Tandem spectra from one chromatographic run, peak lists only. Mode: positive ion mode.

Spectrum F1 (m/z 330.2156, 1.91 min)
89.064	4
101.062	8
119.075	4
133.085	6
137.003	4
145.086	11
149.055	3
151.098	4
152.102	3
171.114	3
199.089	3
207.030	3
207.128	6
270.155	3
294.944	3
313.185	100
313.237	4
313.385	5
314.189	11
314.878	3
315.188	3
330.211	10

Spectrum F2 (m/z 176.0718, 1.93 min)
125.001	2
125.019	3
131.977	3
132.045	4
138.969	3
141.049	3
142.095	4
146.985	2
150.049	3
153.045	2
154.055	13
156.978	2
158.002	3
176.070	100

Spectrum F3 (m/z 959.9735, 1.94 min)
298.029	9
437.192	23
513.989	19
560.210	43
594.500	5
624.393	13
643.542	46
651.160	16
670.008	20
739.058	38
762.453	8
781.296	39
782.734	37
800.809	38
856.302	5
879.795	30
944.005	28
959.977	100

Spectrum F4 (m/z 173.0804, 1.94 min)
110.103	8
134.940	7
148.054	7
173.079	100

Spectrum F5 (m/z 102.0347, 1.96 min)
79.018	22
88.024	100
91.026	5
97.027	25

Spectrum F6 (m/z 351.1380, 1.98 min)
139.037	11
189.053	13
193.023	11
193.051	10
209.019	9
219.057	19
260.046	10
262.074	21
263.077	9
269.113	9
269.945	7
288.103	8
295.198	8
296.871	10
307.113	13
308.066	8
323.386	11
324.969	12
328.930	8
349.174	15
349.268	8
351.139	100

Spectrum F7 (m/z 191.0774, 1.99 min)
97.101	6
118.084	13
119.085	5
120.980	6
125.985	9
132.978	7
139.052	11
143.998	11
144.102	100
145.046	11
154.054	6
162.011	7
169.067	5
172.954	9
191.075	9

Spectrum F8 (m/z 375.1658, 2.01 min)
110.074	5
235.066	5
242.164	6
254.130	6
267.009	6
269.014	2
300.864	1
313.192	6
316.075	4
321.159	7
373.219	4
375.161	100

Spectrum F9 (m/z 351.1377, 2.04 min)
100.991	22
139.040	44
175.031	22
187.046	5
209.007	24
236.087	26
273.093	20
315.068	4
316.055	24
316.848	17
327.177	14
329.041	15
340.904	21
349.181	30
351.138	100

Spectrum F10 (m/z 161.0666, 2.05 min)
84.961	1
95.028	1
97.989	1
100.992	2
104.035	3
117.038	5
118.985	1
119.004	3
120.974	1
122.040	1
126.045	4
135.045	2
137.012	2
138.991	4
139.052	23
143.068	1
144.000	3
145.018	3
148.057	7
152.057	1
161.066	100

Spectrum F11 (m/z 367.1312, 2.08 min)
189.045	6
207.055	10
213.015	1
233.067	11
251.079	6
265.888	1
277.099	14
277.212	1
278.105	4
282.935	1
295.108	2
321.122	100
322.126	13
323.130	4
324.118	1
331.850	1
345.387	1
365.129	3

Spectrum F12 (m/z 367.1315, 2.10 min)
160.110	1
167.074	1
189.046	9
190.052	1
207.058	1
225.062	1
231.158	1
233.070	10
234.076	2
251.080	10
252.077	1
270.867	2
277.097	21
278.108	2
283.185	1
295.109	4
319.104	1
321.124	100
322.128	12
323.125	2
348.013	1
367.126	6

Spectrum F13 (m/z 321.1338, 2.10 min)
82.011	1
113.061	2
121.064	1
136.075	9
158.119	3
181.038	2
207.052	1
213.091	2
221.077	1
225.063	1
228.043	2
233.026	1
256.091	1
257.075	2
277.098	2
305.088	1
319.167	1
321.131	100

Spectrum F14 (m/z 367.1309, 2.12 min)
189.043	6
207.054	7
225.064	2
233.069	11
234.074	2
251.081	12
277.098	20
278.102	1
295.107	2
303.110	1
321.123	100
322.127	12
323.124	1
367.130	3

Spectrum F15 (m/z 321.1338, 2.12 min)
91.056	1
119.054	1
136.079	4
175.089	1
181.040	1
189.035	1
207.054	2
251.087	1
275.056	2
276.112	1
277.101	1
303.005	1
305.168	1
307.310	1
319.133	3
321.132	100

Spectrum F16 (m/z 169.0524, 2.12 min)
125.023	14
132.957	8
134.032	12
150.061	10
151.977	3
158.969	9
158.995	12
160.988	21
169.050	100

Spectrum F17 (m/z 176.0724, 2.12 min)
87.045	100
107.070	66
135.944	57
156.977	42
158.963	47

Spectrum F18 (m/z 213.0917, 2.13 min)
132.044	17
143.996	22
149.015	12
154.058	22
160.060	6
180.073	12
183.957	16
204.092	5
213.089	100

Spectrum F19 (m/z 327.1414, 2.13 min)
152.032	6
161.062	8
175.052	7
175.096	6
193.070	16
194.070	7
195.067	10
221.076	5
264.108	7
280.161	6
282.166	5
283.175	12
285.275	6
302.020	5
303.077	7
306.373	5
307.134	100
308.137	51
309.152	13
312.908	5
325.389	8
327.143	58

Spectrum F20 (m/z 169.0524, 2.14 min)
113.059	75
116.959	10
141.052	73
147.037	100
151.991	22

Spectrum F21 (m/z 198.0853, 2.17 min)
110.032	2
132.052	2
141.046	2
145.053	2
154.059	4
163.026	2
175.027	3
176.072	18
178.071	2
178.923	1
180.001	2
181.039	3
198.083	100

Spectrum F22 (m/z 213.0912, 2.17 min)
101.023	9
138.038	9
140.054	1
145.046	8
147.053	9
160.058	56
161.060	8
167.061	7
172.123	4
182.068	14
187.134	10
194.982	1
213.089	100

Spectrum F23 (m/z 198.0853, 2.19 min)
91.060	1
123.124	1
145.050	1
152.106	1
154.057	14
155.064	2
158.120	2
175.027	1
176.071	11
177.074	1
179.052	1
187.026	1
189.046	3
189.075	1
193.037	1
198.084	100

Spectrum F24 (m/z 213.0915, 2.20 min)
143.991	14
160.067	39
162.004	23
163.073	22
167.074	40
177.120	18
181.171	17
193.082	9
195.107	15
195.126	28
206.075	30
213.089	100

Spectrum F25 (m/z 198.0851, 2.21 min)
95.085	1
145.013	2
145.052	5
152.068	2
154.054	2
158.972	1
161.014	1
161.068	1
163.024	1
167.065	2
170.958	1
176.016	1
176.070	13
181.036	1
182.059	1
189.044	2
192.982	1
193.041	1
198.083	100

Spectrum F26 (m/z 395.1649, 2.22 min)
219.051	8
223.934	7
231.068	5
232.073	4
234.084	5
247.137	5
253.081	4
273.855	7
293.050	8
307.108	9
308.045	6
308.110	5
310.352	7
316.966	4
317.180	6
332.207	4
351.082	6
351.135	7
370.975	5
375.171	9
377.144	5
395.170	100

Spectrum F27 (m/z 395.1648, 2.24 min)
182.091	9
189.050	6
201.052	9
207.056	5
229.015	7
234.087	5
263.088	14
287.076	5
314.870	7
316.869	6
316.953	3
323.046	5
333.728	3
333.900	6
351.087	5
356.882	3
365.199	5
376.177	12
385.220	5
393.170	6
393.208	10
395.163	100

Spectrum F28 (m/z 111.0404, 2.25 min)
89.507	28
90.528	42
97.030	28
98.510	58
98.752	5
99.532	100
109.024	32

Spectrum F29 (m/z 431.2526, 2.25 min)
89.059	19
101.060	22
113.071	8
133.086	27
145.088	12
163.098	22
175.046	7
195.122	16
207.127	12
218.063	7
219.121	8
251.151	11
263.149	7
315.867	10
325.183	19
358.011	9
369.211	7
395.165	12
398.178	9
413.832	7
429.118	8
431.251	100

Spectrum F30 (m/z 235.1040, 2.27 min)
95.084	3
123.041	3
128.983	4
132.155	1
160.058	10
162.049	3
167.067	5
175.031	3
182.069	9
191.072	5
202.105	2
205.037	3
213.091	8
220.055	3
223.055	4
235.103	100

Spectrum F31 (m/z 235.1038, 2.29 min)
94.064	12
138.090	14
160.059	30
160.102	34
176.083	17
182.075	21
183.048	2
189.039	17
204.087	53
219.021	14
235.103	100

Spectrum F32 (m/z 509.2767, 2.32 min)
161.066	6
183.079	100
184.080	3
185.072	1
251.082	1
346.175	16
346.680	6
347.180	2

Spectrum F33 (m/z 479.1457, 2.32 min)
183.075	5
189.043	11
207.071	4
233.072	21
244.154	5
251.079	12
277.095	24
278.100	3
321.122	13
321.190	4
325.791	7
350.402	4
365.066	5
365.152	100
365.218	4
366.152	19
367.161	6
387.128	6
433.132	9
439.178	6
443.183	4
479.144	28

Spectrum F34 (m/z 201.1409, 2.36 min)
89.943	4
148.953	1
158.968	2
166.931	2
176.980	2
184.972	2
198.981	3
201.139	100

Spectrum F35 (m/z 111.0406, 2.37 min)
87.005	35
88.022	100
91.027	30
96.011	42
97.028	49
99.013	82
100.034	33
109.037	75

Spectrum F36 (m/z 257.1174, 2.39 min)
97.067	3
123.120	7
124.995	3
133.085	3
182.059	3
197.006	4
202.114	3
204.081	8
212.071	3
212.098	2
213.092	3
219.050	6
226.096	3
234.071	3
235.103	20
237.070	6
237.942	3
238.078	3
239.147	6
240.154	2
248.105	4
257.117	100

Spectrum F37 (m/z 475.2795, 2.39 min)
89.065	5
101.059	5
133.088	7
145.089	15
151.037	5
163.098	10
189.114	14
195.126	8
219.123	7
251.153	8
251.180	4
270.160	5
283.964	6
325.188	6
335.874	5
369.113	4
387.853	5
439.183	9
441.368	5
446.855	5
467.741	4
475.276	100

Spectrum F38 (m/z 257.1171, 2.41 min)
160.058	12
161.010	2
165.092	2
167.065	10
167.107	3
182.069	12
189.079	10
193.038	2
198.971	2
200.943	2
204.083	12
205.092	3
207.057	2
211.098	2
212.063	2
219.057	4
226.104	7
234.947	2
235.105	2
239.150	10
245.065	2
257.115	100

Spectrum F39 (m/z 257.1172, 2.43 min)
90.063	3
99.045	4
99.989	4
141.050	5
145.017	2
147.036	3
158.122	3
167.062	14
175.029	8
182.071	19
189.077	4
203.059	3
204.081	19
211.155	5
219.042	4
233.934	1
234.947	2
237.066	5
239.149	10
243.141	5
248.061	5
257.116	100

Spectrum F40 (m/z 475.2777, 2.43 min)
89.061	5
95.051	6
101.061	12
107.072	7
133.092	15
145.092	6
177.111	8
189.106	5
205.097	5
219.120	4
233.139	6
251.145	12
269.162	7
281.161	9
307.174	9
314.179	5
406.169	5
410.189	5
452.067	5
452.992	6
454.943	5
475.273	100

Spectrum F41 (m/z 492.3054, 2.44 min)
122.100	27
133.087	36
158.999	41
161.069	41
177.104	35
193.069	84
201.084	39
271.033	25
293.119	32
313.028	33
329.220	25
331.039	30
339.083	43
357.137	22
391.323	43
395.189	77
395.228	24
426.114	28
447.170	23
475.275	100
476.253	26
477.267	27

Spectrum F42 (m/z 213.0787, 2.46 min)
95.085	6
114.055	7
125.025	8
138.032	15
147.040	8
153.005	5
160.047	7
160.994	8
168.140	6
171.011	6
178.905	4
179.001	18
182.057	4
191.064	5
193.948	8
194.993	5
195.093	4
201.840	4
202.081	7
205.019	26
206.036	5
213.081	100

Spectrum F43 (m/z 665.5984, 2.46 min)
161.068	2
183.076	7
189.042	3
205.091	100
207.093	2
233.070	5
243.112	2
251.078	4
277.093	3
294.134	7
294.172	2
321.123	3
347.082	2
365.150	4
409.172	13
409.233	2
410.178	3
411.174	2
479.239	2
505.121	2
579.651	2
625.107	2

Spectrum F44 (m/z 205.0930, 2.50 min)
118.885	3
139.053	33
161.063	25
162.069	20
168.916	9
174.068	10
175.054	10
183.077	12
183.117	15
189.048	11
189.061	13
205.089	100

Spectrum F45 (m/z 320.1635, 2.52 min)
125.101	6
135.056	13
138.065	5
163.051	38
164.068	5
176.082	3
181.050	5
181.066	5
182.069	9
206.915	6
233.134	5
235.099	4
250.937	3
263.138	4
288.931	8
298.100	2
304.666	3
305.073	5
315.210	4
317.085	4
318.143	11
320.160	100

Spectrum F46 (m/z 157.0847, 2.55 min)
95.084	21
102.986	11
115.972	9
116.001	14
131.979	12
142.875	4
157.083	100

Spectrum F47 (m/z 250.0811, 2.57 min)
97.031	10
107.051	11
110.014	4
115.039	14
128.023	5
128.990	4
146.050	7
163.058	6
176.032	7
184.058	11
185.041	4
193.062	29
201.009	7
202.069	9
206.058	4
207.018	5
219.017	20
227.107	5
237.034	13
242.080	4
247.062	4
250.079	100

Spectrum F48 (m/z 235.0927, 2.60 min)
104.040	23
129.971	23
134.015	37
139.053	30
140.078	5
158.967	15
160.045	55
172.114	16
177.003	19
182.057	28
183.067	22
202.949	21
202.999	17
204.075	71
205.015	39
207.059	30
216.938	16
225.065	21
232.029	17
235.089	100

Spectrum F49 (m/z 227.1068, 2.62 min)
85.028	4
113.022	5
161.065	7
162.103	3
163.022	2
167.998	4
171.030	3
177.040	3
183.082	21
189.047	5
205.041	3
205.088	16
207.050	7
208.051	3
209.940	3
225.004	1
227.105	100

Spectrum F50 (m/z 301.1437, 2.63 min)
89.063	7
97.071	7
102.091	11
167.063	9
173.042	6
174.074	9
176.071	14
179.081	6
189.081	13
198.083	11
204.090	12
211.088	17
226.096	24
233.110	6
235.236	10
249.107	6
258.084	6
265.122	6
270.123	6
283.183	12
299.165	8
301.143	100

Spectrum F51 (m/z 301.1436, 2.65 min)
123.045	9
159.048	8
161.135	5
167.065	7
179.024	7
181.047	7
204.087	17
212.090	7
216.090	5
226.095	7
228.863	8
236.903	9
245.139	7
248.122	6
251.090	5
254.073	9
254.137	6
255.099	7
257.118	8
281.911	8
283.173	8
301.141	100

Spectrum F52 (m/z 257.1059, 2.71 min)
138.031	67
147.038	20
157.079	15
178.997	14
199.929	22
204.080	38
225.084	32
225.162	19
234.964	35
239.152	66
240.148	25
245.081	24
249.056	30
257.105	100

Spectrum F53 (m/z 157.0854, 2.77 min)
95.085	10
116.087	5
120.993	11
122.063	6
134.942	6
157.084	100

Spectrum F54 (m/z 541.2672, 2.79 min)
137.063	1
181.050	1
205.065	1
219.101	1
237.116	1
256.268	1
271.129	1
287.162	1
294.192	1
311.124	1
339.170	1
395.000	1
403.332	1
406.986	1
421.146	1
424.206	1
431.433	1
493.804	1
508.609	1
528.502	1
539.264	3
541.264	100

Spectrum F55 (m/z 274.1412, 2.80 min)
85.099	8
89.059	12
120.049	10
151.026	7
155.066	8
176.078	13
185.072	8
193.065	29
194.067	6
200.003	8
205.055	7
219.086	15
229.104	7
236.964	7
250.122	6
250.927	8
253.115	7
263.114	8
264.151	9
271.129	12
272.133	24
274.139	100

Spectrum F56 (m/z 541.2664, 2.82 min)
85.029	7
179.034	7
184.147	5
201.072	4
219.102	10
332.178	4
360.046	5
436.256	5
456.137	5
481.263	12
482.243	5
483.276	5
501.190	5
507.503	9
510.013	5
519.006	4
522.037	4
526.280	7
533.522	8
538.507	8
539.271	100
541.263	49

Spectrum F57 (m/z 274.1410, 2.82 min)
110.072	21
177.067	29
184.046	29
215.189	16
228.148	23
230.106	19
234.952	15
235.034	26
236.948	22
251.090	18
254.131	27
259.174	24
274.143	100

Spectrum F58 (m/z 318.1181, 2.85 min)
159.094	24
167.068	30
170.991	45
181.045	32
187.077	28
189.002	32
189.092	33
223.029	25
239.989	32
244.106	26
245.086	33
249.115	100
262.901	24
265.077	25
275.147	25
283.146	27
299.952	35
301.151	24
305.095	27
306.191	24
316.142	33
316.216	32

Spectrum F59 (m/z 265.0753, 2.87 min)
113.130	5
151.040	6
153.021	9
157.061	6
157.086	11
159.085	8
165.056	7
167.067	8
172.052	9
187.075	27
187.846	8
198.065	7
210.054	9
211.073	11
229.060	14
231.137	12
247.027	8
249.112	100
253.058	10
258.021	11
263.138	8
265.073	61

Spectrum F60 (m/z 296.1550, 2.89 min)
85.043	3
87.045	3
132.062	3
133.093	3
144.076	4
159.085	3
178.114	3
181.049	7
191.041	3
193.137	4
208.054	3
237.031	4
241.058	5
251.077	3
263.107	3
263.144	2
264.116	3
281.102	3
282.080	2
286.132	3
294.147	11
296.152	100

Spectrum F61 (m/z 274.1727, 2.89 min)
89.059	100
133.089	88
164.103	23
165.013	9
167.072	8
177.114	51
201.933	11
234.952	2
237.023	8
238.034	6
255.044	10
261.965	2
262.899	2
263.103	6
263.132	3
269.120	5
272.188	9
274.174	17

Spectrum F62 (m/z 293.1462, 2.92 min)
133.069	17
159.063	10
177.110	19
178.114	20
187.076	25
194.027	26
206.115	25
232.100	15
257.083	47
258.090	30
260.104	31
264.068	24
273.112	19
275.019	17
275.092	17
293.146	100

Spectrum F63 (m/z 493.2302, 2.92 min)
89.060	4
249.108	4
250.940	4
259.817	7
277.121	4
286.079	5
292.087	6
305.836	6
310.080	5
314.161	6
357.100	5
359.138	8
363.437	5
366.155	4
386.181	5
433.757	6
435.221	10
435.261	4
436.211	7
457.800	7
466.549	5
493.229	100

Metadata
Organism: Homo sapiens
Mass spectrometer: maXis
This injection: material: facial skin swab; clinical group: healthy; extract: ethanol-water 1:1; method: C18 reverse phase, ESI positive, maXis
Dataset: Shiseido skin samples
